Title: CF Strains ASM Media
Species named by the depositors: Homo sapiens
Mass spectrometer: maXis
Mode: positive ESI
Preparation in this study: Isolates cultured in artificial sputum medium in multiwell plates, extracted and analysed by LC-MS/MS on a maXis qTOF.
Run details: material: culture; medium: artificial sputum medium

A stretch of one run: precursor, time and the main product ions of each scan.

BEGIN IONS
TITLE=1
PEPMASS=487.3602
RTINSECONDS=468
487.3610 100
485.6675 6
482.5142 6
445.2691 6
443.3459 7
410.3368 9
346.2158 9
345.2215 8
343.2226 8
316.1898 11
315.1918 6
305.1674 6
299.2788 9
294.1632 8
293.1311 7
284.6911 13
271.1482 9
263.1138 7
260.0915 12
257.2047 8
257.0740 8
221.1154 8
215.0944 8
211.1969 8
194.0809 11
166.9824 5
164.9312 8
157.1521 8
END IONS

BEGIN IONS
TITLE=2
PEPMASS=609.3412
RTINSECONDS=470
609.3401 100
570.4437 8
553.3163 11
469.3872 8
468.3802 8
467.4385 8
467.3679 15
435.1969 8
423.2703 9
371.3232 7
363.2950 8
360.2401 7
355.2808 8
351.2197 9
349.0697 8
341.1598 9
313.1925 9
302.2402 7
280.1779 7
278.9249 8
242.2815 8
235.2020 9
233.0668 10
184.1181 7
184.0771 33
155.1104 10
115.0854 9
104.1099 7
END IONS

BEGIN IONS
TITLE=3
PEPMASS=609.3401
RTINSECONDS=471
609.3414 100
606.6810 8
590.9839 9
467.3692 13
411.2436 10
370.1663 8
355.2960 8
352.2898 11
347.1931 8
342.3064 10
339.1582 10
327.3432 10
297.2398 11
293.9486 10
281.2571 8
258.1111 8
257.0264 8
250.2265 11
241.2400 9
232.0877 11
223.2133 9
184.0745 14
177.1276 9
173.1180 11
149.1309 8
149.0435 9
115.0855 9
104.1068 12
END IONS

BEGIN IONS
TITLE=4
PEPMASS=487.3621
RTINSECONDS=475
487.3622 100
485.2874 9
429.2467 6
415.3217 8
415.1840 9
389.1560 8
373.1637 11
363.9857 13
345.2334 7
314.2459 7
301.1497 6
287.2835 11
265.1302 6
261.1768 8
244.0737 12
231.1260 6
220.1327 7
209.0449 6
204.1364 9
202.0853 9
194.1285 8
193.1327 16
184.0699 11
173.0922 11
163.1393 8
147.0411 9
133.0829 9
130.1547 10
END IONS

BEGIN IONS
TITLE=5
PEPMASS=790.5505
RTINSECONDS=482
787.6027 8
786.6030 7
689.6468 8
652.5374 11
649.5146 8
615.4923 9
606.5601 16
605.5517 18
547.4830 9
463.2711 7
399.0210 7
341.3035 11
291.1880 9
266.2609 7
253.0742 8
221.2281 7
187.1572 7
186.0752 7
185.1015 8
185.0782 12
184.1130 8
184.0748 100
147.1375 7
125.0064 10
124.9464 8
115.0779 8
109.0632 7
100.0764 8
END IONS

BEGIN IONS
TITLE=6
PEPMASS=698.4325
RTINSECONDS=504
698.4336 36
696.4067 8
638.4852 7
558.4059 10
462.3209 8
442.2249 9
438.2501 8
413.1725 8
407.1779 10
399.2348 7
363.3215 7
361.2158 7
360.2254 8
353.2674 8
323.8959 8
279.1539 9
277.1813 9
236.9092 9
232.1693 9
231.1044 8
227.1266 7
201.1562 7
184.1046 7
184.0749 100
177.1692 7
121.0617 9
98.1034 7
90.0007 8
END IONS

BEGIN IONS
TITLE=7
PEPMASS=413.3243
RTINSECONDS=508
413.3262 100
372.8564 9
370.1246 13
357.2437 9
330.0862 11
328.0824 13
327.0847 18
307.2863 10
281.0107 9
270.2394 9
264.2601 12
258.8560 11
252.0507 13
251.0466 11
228.0973 12
184.0775 15
171.0842 17
167.0701 10
161.1345 9
153.0724 14
152.0608 11
145.0495 11
123.1222 11
105.1036 23
102.0934 13
98.0583 14
94.9224 10
91.0562 12
END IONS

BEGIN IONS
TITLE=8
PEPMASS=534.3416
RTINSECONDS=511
534.3406 100
531.3918 8
517.4594 6
483.4234 6
478.2801 9
423.2144 30
422.2164 29
368.2681 7
366.1464 8
363.2083 9
335.1543 7
307.1123 6
282.2833 6
278.0560 7
272.1150 7
255.2322 6
249.1900 7
232.1029 7
223.0973 6
222.1120 24
205.1314 8
203.1150 7
193.0800 8
153.1264 6
133.1034 7
132.1054 6
119.0906 9
87.0458 10
END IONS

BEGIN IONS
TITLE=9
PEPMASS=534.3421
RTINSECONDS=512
534.3418 100
507.2772 6
479.3109 6
478.2859 15
465.3484 7
437.2401 7
424.2243 7
423.2225 21
422.2157 31
366.1884 6
366.1586 6
348.0422 6
326.3516 8
322.2029 6
309.2792 6
304.2622 6
297.2126 7
288.7137 8
282.2884 7
278.1622 11
277.1685 6
231.0715 8
197.0697 9
163.1188 7
132.1036 8
130.0957 7
109.1006 7
109.0632 7
END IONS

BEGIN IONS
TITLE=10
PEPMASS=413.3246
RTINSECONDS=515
413.3228 100
399.2155 3
370.1092 3
347.2453 3
341.2520 3
309.0834 4
299.2827 3
284.2690 3
280.1050 4
265.2789 3
264.2697 6
228.1287 3
185.0825 3
184.0723 3
172.0616 4
169.0983 4
162.0846 4
153.0551 13
148.9805 5
145.0447 4
133.0975 3
124.9997 3
123.0803 3
104.1093 3
103.0593 3
102.0539 10
79.0572 4
75.9233 3
END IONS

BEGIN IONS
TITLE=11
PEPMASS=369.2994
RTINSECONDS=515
369.2970 100
325.3304 14
324.3252 13
283.2678 8
270.2263 11
266.2673 13
216.1339 12
191.0112 11
187.0908 11
184.0763 13
175.1511 9
173.0973 13
166.1642 8
123.1211 12
117.0709 11
100.0744 10
95.0871 13
END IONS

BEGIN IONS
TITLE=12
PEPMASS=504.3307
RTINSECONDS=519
504.3297 100
502.2996 14
501.3800 18
449.2509 14
444.3146 25
403.9679 14
399.2314 26
393.2117 16
392.2063 60
388.2460 16
332.1830 19
276.1236 31
254.9846 13
253.1462 12
236.1273 34
223.1460 29
217.1081 13
208.1315 16
207.1477 15
198.0895 15
197.0803 22
193.0607 19
181.1226 22
163.1131 13
153.0960 20
145.1237 14
135.0808 16
132.0871 18
END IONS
